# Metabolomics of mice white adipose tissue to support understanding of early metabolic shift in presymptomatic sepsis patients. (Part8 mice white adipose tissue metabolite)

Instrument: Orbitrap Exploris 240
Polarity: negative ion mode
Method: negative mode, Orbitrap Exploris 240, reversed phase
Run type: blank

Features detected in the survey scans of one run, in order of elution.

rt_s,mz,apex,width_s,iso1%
601,102.934,8.7e4,7,-
601,511.828,5.5e4,36,-
601,171.947,3.5e4,11,-
601,384.874,4.5e4,17,-
601,288.936,4.2e4,21,-
601,556.720,3.6e4,18,-
601,347.841,3.6e4,5,-
601,203.074,3.0e4,13,-
601,530.792,2.8e4,6,-
602,553.117,5.5e4,7,-
602,343.893,4.8e4,8,-
602,305.860,4.6e4,205,-
602,223.951,4.1e4,30,-
602,330.827,3.6e4,16,-
602,174.865,3.4e4,5,-
602,128.871,3.3e4,17,-
603,485.130,4.9e4,7,-
603,349.903,4.9e4,126,-
603,475.175,4.7e4,7,-
603,557.814,3.5e4,5,-
603,318.069,3.5e4,3,-
603,480.774,3.2e4,5,-
603,321.872,3.2e4,7,-
603,225.905,2.9e4,10,-
603,404.954,2.7e4,4,-
603,328.891,2.6e4,15,-
603,488.808,2.5e4,13,-
603,380.069,6.7e4,3,-
603,188.888,5.4e4,17,-
603,104.929,5.1e4,41,-
603,370.041,4.7e4,3,-
603,376.119,3.6e4,3,-
603,246.908,2.9e4,13,-
604,390.098,8.3e4,3,-
604,341.076,6.3e4,4,-
604,178.904,3.9e4,28,-
604,372.038,3.5e4,3,-
604,137.896,3.0e4,7,-
604,388.890,2.8e4,16,-
604,689.093,2.7e4,3,-
605,424.178,4.0e4,8,-
605,293.179,3.3e4,7,-
605,468.817,3.2e4,5,-
605,472.812,2.7e4,4,-
605,228.897,4.0e4,14,-
605,204.974,3.4e4,7,-
605,407.879,3.1e4,7,-
606,132.923,5.6e4,18,-
606,284.878,5.0e4,14,-
606,260.902,3.2e4,18,-
606,222.841,3.1e4,9,-
606,127.867,3.0e4,17,-
607,319.889,4.7e4,7,-
607,157.863,4.2e4,29,-
607,398.887,3.9e4,8,-
607,165.894,3.9e4,11,-
607,325.907,3.8e4,9,-
607,86.947,3.6e4,14,-
607,306.925,3.4e4,12,-
607,525.772,2.6e4,5,-
607,238.858,4.7e4,13,-
607,271.874,3.3e4,5,-
607,146.884,2.9e4,4,-
607,166.994,2.7e4,7,-
608,162.933,3.6e4,20,-
608,343.893,3.4e4,3,-
608,292.883,2.5e4,4,-
609,219.951,9.7e4,8,-
609,102.934,8.6e4,12,-
609,251.938,4.1e4,73,-
609,142.944,3.2e4,7,-
609,244.884,3.1e4,6,-
609,452.923,3.0e4,5,-
609,141.936,2.8e4,11,-
609,538.826,2.8e4,7,-
609,535.807,2.8e4,18,-
609,205.014,6.6e4,206,-
609,672.780,4.1e4,9,-
609,690.750,3.9e4,26,-
609,394.817,3.2e4,11,-
609,778.711,3.1e4,14,-
609,539.826,3.0e4,15,-
609,300.953,2.9e4,4,-
609,214.926,2.8e4,7,-
609,187.098,2.6e4,6,-
610,101.981,4.0e4,28,-
610,306.908,3.8e4,13,-
610,217.859,3.2e4,5,-
610,204.897,3.0e4,5,-
611,83.931,5.5e4,18,-
611,131.944,5.3e4,14,-
611,312.837,5.1e4,13,-
611,550.799,4.6e4,15,-
611,201.867,4.5e4,3,-
611,147.935,4.1e4,15,-
611,171.947,3.8e4,22,-
611,259.872,3.8e4,9,-
611,199.851,3.4e4,5,-
611,235.827,3.2e4,11,-
611,236.879,2.6e4,5,-
611,462.878,9.1e4,65,-
611,206.855,4.0e4,24,-
611,576.862,3.6e4,36,-
611,403.849,3.4e4,11,-
612,276.896,3.6e4,11,-
612,305.870,3.6e4,9,-
612,257.920,4.7e4,95,-
612,178.960,3.9e4,8,-
612,261.881,3.9e4,12,-
612,89.941,3.8e4,19,-
612,466.796,3.5e4,9,-
612,130.984,3.4e4,24,-
612,156.895,2.9e4,3,-
612,177.952,2.8e4,5,-
613,263.866,4.6e4,20,-
613,660.824,4.0e4,22,-
613,756.740,3.8e4,31,-
613,214.880,3.5e4,15,-
614,619.767,4.9e4,39,-
614,380.922,4.8e4,38,-
614,159.887,3.5e4,18,-
614,678.796,3.7e4,20,-
614,142.929,3.5e4,11,-
614,744.784,3.2e4,6,-
614,236.920,3.2e4,18,-
614,507.876,3.1e4,3,-
615,344.864,4.1e4,5,-
615,384.874,3.9e4,7,-
615,579.812,3.6e4,14,-
615,451.808,3.1e4,7,-
615,794.692,3.1e4,5,-
616,230.905,4.0e4,9,-
616,372.900,3.3e4,9,-
616,187.098,2.7e4,3,-
616,343.893,2.7e4,6,-
616,174.926,5.2e4,124,-
616,259.872,4.5e4,5,-
616,260.902,4.2e4,5,-
616,271.874,3.5e4,12,-
616,454.135,3.5e4,16,-
616,444.879,2.6e4,4,-
616,134.047,2.5e4,5,-
617,407.879,3.4e4,18,-
617,293.179,3.2e4,16,-
617,262.858,2.7e4,13,-
617,557.813,2.7e4,11,-
617,333.865,2.6e4,9,-
618,474.781,4.9e4,46,-
618,302.874,3.8e4,55,-
618,319.890,3.6e4,11,-
618,641.777,3.5e4,13,-
618,118.993,3.1e4,8,-
618,188.888,3.8e4,34,-
618,299.259,3.1e4,5,-
618,204.974,3.0e4,8,-
618,177.952,3.0e4,3,-
618,137.896,2.7e4,8,-
619,434.153,3.9e4,5,-
619,766.695,3.6e4,7,-
619,404.954,3.5e4,5,-
619,444.182,3.3e4,3,-
619,187.873,2.6e4,5,-
620,102.934,8.7e4,7,-
620,193.997,3.2e4,5,-
620,244.884,2.7e4,7,-
620,598.854,2.6e4,7,-
620,541.824,4.1e4,7,-
620,134.988,2.6e4,5,-
621,165.894,3.7e4,14,-
621,284.878,3.6e4,6,-
621,365.884,3.6e4,20,-
621,202.929,3.6e4,32,-
621,222.841,3.5e4,9,-
621,189.940,3.3e4,42,-
621,86.947,3.3e4,3,-
621,300.953,3.0e4,6,-
621,127.867,2.8e4,13,-
622,102.933,6.5e4,5,-
622,228.897,3.4e4,8,-
622,146.884,3.0e4,11,-
622,305.870,2.9e4,8,-
622,191.946,2.7e4,10,-
622,550.799,2.5e4,3,-
622,384.861,5.8e4,81,-
622,518.831,4.0e4,29,-
622,330.899,4.0e4,11,-
622,624.708,3.1e4,4,-
623,511.828,6.0e4,6,-
623,349.867,5.3e4,13,-
623,678.796,3.6e4,10,-
623,136.906,3.4e4,33,-
623,159.008,3.2e4,13,-
623,507.875,3.2e4,7,-
623,217.859,2.7e4,5,-
623,209.928,2.6e4,11,-
623,138.899,2.5e4,5,-
623,388.890,2.5e4,6,-
624,87.925,5.2e4,82,-
624,384.874,4.3e4,12,-
624,452.923,3.6e4,13,-
